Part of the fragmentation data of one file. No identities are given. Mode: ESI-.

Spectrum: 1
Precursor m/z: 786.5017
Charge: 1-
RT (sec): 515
#ProductMz;rel_int
59.013;325
61.987;392
78.958;999
80.964;312
96.959;526
140.011;302
152.995;237
279.232;824
281.246;402
301.022;365

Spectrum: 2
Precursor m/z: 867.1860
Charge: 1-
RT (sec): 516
#ProductMz;rel_int
61.987;403
78.958;999
152.995;885
281.246;217
283.242;314
284.247;163
301.027;196
327.232;355
328.238;233
329.248;647

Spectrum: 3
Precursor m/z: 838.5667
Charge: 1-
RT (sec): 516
#ProductMz;rel_int
59.013;418
61.987;282
78.958;999
152.995;152
253.217;346
255.233;331
281.246;107
301.005;224
301.218;204
303.232;236

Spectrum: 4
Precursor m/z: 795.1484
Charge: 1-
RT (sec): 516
#ProductMz;rel_int
78.958;589
96.959;152
152.994;254
165.039;166
223.026;198
255.232;181
279.230;234
281.247;999
301.027;153
303.233;444

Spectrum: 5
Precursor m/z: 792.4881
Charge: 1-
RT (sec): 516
#ProductMz;rel_int
59.013;159
61.987;215
78.958;999
152.995;411
253.218;897
254.219;314
255.233;350
279.232;619
281.246;155
303.232;162

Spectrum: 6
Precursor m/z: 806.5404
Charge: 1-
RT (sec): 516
#ProductMz;rel_int
61.987;93
78.958;999
96.959;181
116.927;119
152.995;140
223.029;103
226.997;124
255.232;121
283.263;342
301.011;119

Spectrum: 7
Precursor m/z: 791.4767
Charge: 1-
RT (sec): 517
#ProductMz;rel_int
59.013;146
61.987;125
78.958;514
96.959;95
152.995;212
253.218;999
255.233;127
279.232;397
281.247;125
327.232;108

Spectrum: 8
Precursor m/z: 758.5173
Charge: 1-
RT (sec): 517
#ProductMz;rel_int
59.013;144
61.988;95
78.958;999
96.959;143
140.011;94
168.042;397
196.038;100
281.246;170
327.232;118
685.530;150

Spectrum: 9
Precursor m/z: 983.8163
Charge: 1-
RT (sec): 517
#ProductMz;rel_int
78.958;999
168.043;620
283.262;396
284.268;37
301.033;52
685.531;333
686.533;52

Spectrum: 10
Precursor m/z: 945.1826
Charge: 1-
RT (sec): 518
#ProductMz;rel_int
78.957;410
91.021;170
149.009;212
152.995;119
165.041;186
223.026;354
283.263;999
284.269;471
300.994;164
301.033;134

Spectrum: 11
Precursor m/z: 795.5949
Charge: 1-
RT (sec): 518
#ProductMz;rel_int
78.958;417
91.021;175
149.009;190
152.994;169
165.040;316
223.029;323
279.232;119
281.246;999
301.027;107
303.232;479

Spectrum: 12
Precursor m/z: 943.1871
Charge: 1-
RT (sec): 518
#ProductMz;rel_int
78.958;281
91.021;149
115.988;73
149.009;78
223.029;135
283.261;999
300.999;174
301.039;167

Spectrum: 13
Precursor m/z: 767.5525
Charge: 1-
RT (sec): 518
#ProductMz;rel_int
59.013;145
61.987;109
78.958;999
140.011;145
253.218;251
255.232;154
279.232;180
283.263;293
301.011;157
303.232;240

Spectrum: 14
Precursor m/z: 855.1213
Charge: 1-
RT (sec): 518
#ProductMz;rel_int
61.987;205
78.958;999
152.995;441
223.026;349
255.232;297
281.246;230
283.262;266
300.999;325
349.318;279
393.311;373

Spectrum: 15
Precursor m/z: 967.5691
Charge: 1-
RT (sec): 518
#ProductMz;rel_int
74.024;487
78.958;428
221.153;473
277.180;392
283.262;410
301.027;351
349.325;863
393.310;999
394.309;210
437.260;211

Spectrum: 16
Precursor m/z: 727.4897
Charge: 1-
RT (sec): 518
#ProductMz;rel_int
59.013;247
61.987;239
78.958;999
80.964;229
96.959;295
168.043;185
279.232;197
281.246;542
283.261;505
301.016;360

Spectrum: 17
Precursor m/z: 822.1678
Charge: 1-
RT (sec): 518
#ProductMz;rel_int
61.987;601
78.958;203
152.994;49
279.232;55
280.266;50
281.246;248
282.251;70
283.262;999
284.268;82
329.249;56

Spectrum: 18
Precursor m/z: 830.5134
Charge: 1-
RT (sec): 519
#ProductMz;rel_int
59.013;199
61.987;155
78.958;999
96.959;242
140.011;196
152.995;321
255.232;164
281.246;174
283.263;619
301.027;239

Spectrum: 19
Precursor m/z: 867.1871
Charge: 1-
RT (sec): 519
#ProductMz;rel_int
61.987;181
78.958;999
152.995;884
229.194;129
283.242;419
284.247;182
301.022;269
327.231;587
328.231;229
329.248;819

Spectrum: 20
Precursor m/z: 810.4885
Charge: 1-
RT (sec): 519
#ProductMz;rel_int
59.013;96
61.987;204
78.958;999
140.011;175
152.995;115
255.232;95
281.251;96
283.263;510
284.268;227
301.022;135

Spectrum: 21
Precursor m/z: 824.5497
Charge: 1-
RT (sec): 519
#ProductMz;rel_int
61.987;274
78.958;320
140.011;30
223.029;31
280.267;34
281.241;66
282.252;46
283.262;999
284.268;625
285.269;54

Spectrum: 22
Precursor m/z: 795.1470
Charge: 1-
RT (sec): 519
#ProductMz;rel_int
78.958;623
96.959;114
152.995;177
165.039;112
223.029;112
255.232;134
279.232;253
281.246;999
283.264;152
303.231;574

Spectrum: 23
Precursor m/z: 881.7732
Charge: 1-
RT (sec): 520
#ProductMz;rel_int
61.987;632
78.958;999
96.969;146
152.995;545
241.011;318
255.232;387
279.232;226
281.246;441
283.264;293
301.016;186

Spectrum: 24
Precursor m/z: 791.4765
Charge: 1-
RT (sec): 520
#ProductMz;rel_int
59.013;134
78.958;532
140.011;139
152.995;236
253.218;999
254.220;96
279.232;351
281.248;126
283.268;204
327.232;166

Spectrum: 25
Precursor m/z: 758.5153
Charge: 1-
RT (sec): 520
#ProductMz;rel_int
59.013;171
78.958;999
96.959;153
140.011;202
196.038;152
281.247;285
283.242;148
327.232;172
448.281;177
627.528;224

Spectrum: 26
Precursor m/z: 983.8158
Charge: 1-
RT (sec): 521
#ProductMz;rel_int
78.958;999
168.042;617
283.262;458
284.268;33
300.999;30
685.530;368
686.529;98

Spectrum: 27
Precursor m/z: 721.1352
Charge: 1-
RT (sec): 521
#ProductMz;rel_int
59.013;309
78.958;954
140.010;385
196.038;317
239.238;189
257.226;349
301.218;999
302.220;167
303.231;392
436.279;312

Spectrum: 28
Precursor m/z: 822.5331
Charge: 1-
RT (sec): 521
#ProductMz;rel_int
61.987;63
78.958;65
280.262;46
281.246;47
283.262;999
284.268;43
538.518;31

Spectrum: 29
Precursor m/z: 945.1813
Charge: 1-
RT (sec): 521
#ProductMz;rel_int
78.958;309
79.957;114
91.021;294
99.925;128
149.009;243
165.039;284
223.025;478
283.262;999
284.268;315
301.011;290

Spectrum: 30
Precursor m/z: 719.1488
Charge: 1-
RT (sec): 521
#ProductMz;rel_int
59.013;196
78.958;999
140.010;226
152.995;150
196.038;134
253.218;176
255.233;209
281.246;210
283.265;269
301.218;210

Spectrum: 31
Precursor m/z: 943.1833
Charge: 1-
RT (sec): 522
#ProductMz;rel_int
78.958;374
91.021;187
149.009;172
152.995;105
165.039;169
223.029;265
283.263;999
284.263;71
301.016;222
626.075;68

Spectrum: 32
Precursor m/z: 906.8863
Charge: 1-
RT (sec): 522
#ProductMz;rel_int
78.958;68
96.959;47
152.995;34
283.263;146
284.268;36
301.022;49
367.356;999
368.362;130

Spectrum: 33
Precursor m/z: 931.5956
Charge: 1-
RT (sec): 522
#ProductMz;rel_int
78.958;703
83.013;380
177.127;383
231.174;512
275.165;525
277.180;999
283.263;787
347.225;427
367.355;345
437.250;347

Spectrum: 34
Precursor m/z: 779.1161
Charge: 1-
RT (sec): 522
#ProductMz;rel_int
59.013;242
78.958;999
96.959;329
99.925;214
140.011;283
255.232;408
267.231;205
283.262;538
301.011;252
436.280;183

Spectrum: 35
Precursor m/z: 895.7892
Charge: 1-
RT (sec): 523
#ProductMz;rel_int
78.957;999
116.927;419
140.011;166
152.995;303
223.029;339
226.997;209
283.262;545
301.027;352
327.130;168
805.885;162

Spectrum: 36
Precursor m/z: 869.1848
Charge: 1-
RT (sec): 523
#ProductMz;rel_int
61.987;415
78.958;999
152.994;475
281.246;132
283.262;320
299.025;121
301.022;359
327.232;129
329.248;392
330.252;277

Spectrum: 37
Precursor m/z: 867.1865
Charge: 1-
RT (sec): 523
#ProductMz;rel_int
61.987;338
78.958;999
152.995;933
283.237;361
284.247;195
301.033;167
326.185;132
327.232;483
328.236;333
329.248;780

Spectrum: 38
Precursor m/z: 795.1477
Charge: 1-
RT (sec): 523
#ProductMz;rel_int
78.958;612
91.021;339
149.009;198
152.995;257
165.039;364
223.026;525
255.234;149
279.232;327
281.246;999
303.232;473

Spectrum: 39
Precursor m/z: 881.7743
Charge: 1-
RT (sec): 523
#ProductMz;rel_int
61.987;999
75.008;230
78.958;914
96.968;163
152.994;539
241.012;340
255.231;376
279.232;176
281.247;415
301.011;200

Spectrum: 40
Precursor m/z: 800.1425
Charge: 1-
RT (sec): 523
#ProductMz;rel_int
59.013;192
61.987;150
78.958;999
96.959;296
140.011;249
152.995;734
279.232;232
281.251;207
283.262;352
301.027;258

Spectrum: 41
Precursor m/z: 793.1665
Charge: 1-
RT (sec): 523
#ProductMz;rel_int
59.013;176
78.958;999
152.995;376
253.217;702
254.220;405
255.233;295
279.232;677
280.236;154
283.268;218
303.233;336

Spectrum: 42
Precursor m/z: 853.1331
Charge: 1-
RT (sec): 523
#ProductMz;rel_int
61.988;403
78.958;999
96.959;238
152.995;517
223.029;436
253.217;196
283.262;515
284.263;220
301.022;635
667.678;198

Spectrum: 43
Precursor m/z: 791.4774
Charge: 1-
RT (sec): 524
#ProductMz;rel_int
59.013;127
78.958;412
140.011;87
152.995;266
253.217;999
254.220;79
279.232;351
281.247;116
283.262;107
327.233;150

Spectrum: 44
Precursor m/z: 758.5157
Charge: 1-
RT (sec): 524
#ProductMz;rel_int
59.013;112
78.958;999
79.956;124
96.959;212
152.995;147
168.042;383
281.247;133
283.265;213
627.526;307
685.532;142

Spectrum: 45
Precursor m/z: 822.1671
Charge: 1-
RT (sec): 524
#ProductMz;rel_int
280.262;46
281.246;37
283.262;999

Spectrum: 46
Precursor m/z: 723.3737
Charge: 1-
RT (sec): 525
#ProductMz;rel_int
59.013;478
78.958;962
96.968;174
141.055;999
152.994;477
168.042;102
223.000;110
241.011;596
283.262;820
284.268;112

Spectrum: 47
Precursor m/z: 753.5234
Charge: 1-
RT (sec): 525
#ProductMz;rel_int
59.013;142
78.958;445
96.968;101
109.065;999
152.995;252
153.054;177
171.100;173
241.012;375
283.262;701
284.268;75

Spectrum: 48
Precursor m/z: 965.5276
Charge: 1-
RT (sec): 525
#ProductMz;rel_int
78.958;999
96.968;189
109.064;118
141.015;109
152.994;457
223.001;101
241.011;778
281.246;398
283.262;498
303.231;186

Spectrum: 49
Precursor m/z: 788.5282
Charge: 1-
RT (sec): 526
#ProductMz;rel_int
59.013;400
78.958;548
140.011;101
152.995;232
196.037;86
253.217;999
279.232;203
281.246;618
282.251;93
283.266;230

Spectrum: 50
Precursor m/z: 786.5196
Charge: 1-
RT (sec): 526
#ProductMz;rel_int
59.013;440
78.958;999
152.994;566
251.202;143
253.217;190
255.233;138
279.232;252
281.246;907
282.251;125
283.263;561

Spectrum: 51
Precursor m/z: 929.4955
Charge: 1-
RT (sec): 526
#ProductMz;rel_int
78.958;999
87.007;86
96.959;171
96.968;118
152.995;472
217.001;66
241.012;345
281.247;232
283.263;427
301.016;85

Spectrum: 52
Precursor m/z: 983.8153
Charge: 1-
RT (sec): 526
#ProductMz;rel_int
78.958;999
96.959;75
96.968;82
152.995;194
168.043;366
217.001;59
241.012;155
283.263;464
284.269;77
685.532;223

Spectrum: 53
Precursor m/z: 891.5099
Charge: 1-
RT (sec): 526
#ProductMz;rel_int
78.958;999
96.959;200
96.968;191
152.995;459
217.001;309
241.012;421
255.232;88
281.247;150
283.263;549
301.022;99

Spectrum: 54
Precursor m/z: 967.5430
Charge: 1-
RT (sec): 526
#ProductMz;rel_int
78.958;999
96.959;81
96.968;171
109.065;81
152.995;355
223.001;85
241.012;544
283.263;613
284.268;84
303.231;233

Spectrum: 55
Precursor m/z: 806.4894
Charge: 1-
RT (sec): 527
#ProductMz;rel_int
59.013;137
78.958;754
96.968;105
116.927;152
152.995;719
241.011;82
255.232;999
256.238;76
281.247;98
283.263;709

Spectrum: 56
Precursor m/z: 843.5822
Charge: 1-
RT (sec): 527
#ProductMz;rel_int
59.013;999
78.958;330
141.015;326
152.995;102
168.043;60
255.230;66
279.230;66
281.246;60
283.263;70
301.011;52

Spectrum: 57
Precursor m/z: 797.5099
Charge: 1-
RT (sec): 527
#ProductMz;rel_int
59.013;180
78.958;999
96.959;290
96.968;814
152.995;196
168.043;73
255.232;67
281.246;139
283.263;158
303.232;69

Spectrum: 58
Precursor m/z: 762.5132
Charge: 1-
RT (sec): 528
#ProductMz;rel_int
59.013;177
78.958;999
168.042;513
169.046;39
227.202;229
253.217;295
255.231;149
281.246;46
687.537;109
688.546;89

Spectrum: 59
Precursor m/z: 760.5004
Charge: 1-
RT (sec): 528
#ProductMz;rel_int
59.013;82
78.958;999
168.043;548
685.532;116
686.535;76
687.541;53

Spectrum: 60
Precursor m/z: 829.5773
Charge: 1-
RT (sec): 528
#ProductMz;rel_int
59.013;999
78.958;663
96.968;93
141.016;421
152.995;245
168.043;83
255.232;85
281.246;91
283.262;102
303.232;66

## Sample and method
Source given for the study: Rattus norvegicus
Mass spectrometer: Thermo Q Exactive HF-X Orbitrap
Method: negative ion mode, reversed phase HSS T3
Sample: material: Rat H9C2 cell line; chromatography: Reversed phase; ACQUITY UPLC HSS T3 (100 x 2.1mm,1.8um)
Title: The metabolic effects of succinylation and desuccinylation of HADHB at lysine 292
